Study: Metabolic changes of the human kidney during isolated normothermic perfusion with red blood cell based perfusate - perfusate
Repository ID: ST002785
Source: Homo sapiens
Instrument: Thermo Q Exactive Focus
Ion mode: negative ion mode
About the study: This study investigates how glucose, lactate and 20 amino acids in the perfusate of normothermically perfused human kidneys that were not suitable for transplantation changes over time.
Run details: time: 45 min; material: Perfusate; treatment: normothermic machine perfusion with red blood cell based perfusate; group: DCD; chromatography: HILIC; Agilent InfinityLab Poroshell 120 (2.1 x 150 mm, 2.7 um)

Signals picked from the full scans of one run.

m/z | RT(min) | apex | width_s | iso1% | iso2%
194.093 | 2.10 | 5.7e4 | 22 | - | -
154.881 | 2.11 | 5.1e4 | 17 | - | -
183.102 | 2.11 | 3.9e4 | 37 | - | -
246.117 | 2.12 | 7.8e4 | 5 | - | -
213.149 | 2.12 | 7.6e4 | 10 | - | -
244.138 | 2.12 | 3.6e4 | 7 | - | -
593.479 | 2.12 | 7.5e4 | 9 | 39 | -
215.165 | 2.12 | 6.9e4 | 10 | - | -
539.432 | 2.12 | 3.9e4 | 8 | - | -
176.058 | 2.12 | 3.5e4 | 6 | - | -
221.082 | 2.13 | 1.3e5 | 7 | - | -
196.903 | 2.13 | 9.7e4 | 30 | - | -
167.837 | 2.13 | 5.2e4 | 11 | - | -
137.072 | 2.13 | 3.8e4 | 5 | - | -
316.890 | 2.13 | 1.2e5 | 37 | - | -
159.049 | 2.13 | 9.4e4 | 14 | - | -
420.158 | 2.13 | 5.9e4 | 16 | - | -
163.077 | 2.14 | 3.9e4 | 26 | - | -
125.900 | 2.14 | 3.6e4 | 9 | - | -
192.911 | 2.14 | 1.3e5 | 33 | - | -
159.155 | 2.14 | 8.8e4 | 6 | - | -
236.799 | 2.14 | 4.0e4 | 8 | - | -
183.934 | 2.14 | 3.8e4 | 31 | - | -
127.076 | 2.15 | 4.4e4 | 18 | - | -
131.062 | 2.15 | 3.6e4 | 40 | - | -
101.061 | 2.16 | 2.3e5 | 14 | - | -
159.050 | 2.16 | 7.0e4 | 3 | - | -
201.113 | 2.16 | 8.0e4 | 17 | - | -
159.157 | 2.17 | 8.4e4 | 3 | - | -
346.169 | 2.19 | 3.6e4 | 8 | - | -
125.900 | 2.20 | 3.3e4 | 3 | - | -
159.050 | 2.23 | 7.1e4 | 2 | - | -
396.114 | 2.25 | 6.2e4 | 19 | - | -
223.111 | 2.25 | 5.8e4 | 22 | - | -
302.066 | 2.25 | 3.6e4 | 50 | - | -
141.924 | 2.28 | 3.6e4 | 50 | - | -
116.080 | 2.30 | 7.1e4 | 20 | - | -
162.934 | 2.32 | 3.8e4 | 16 | - | -
159.049 | 2.33 | 8.6e4 | 9 | - | -
168.999 | 2.33 | 5.2e4 | 11 | - | -
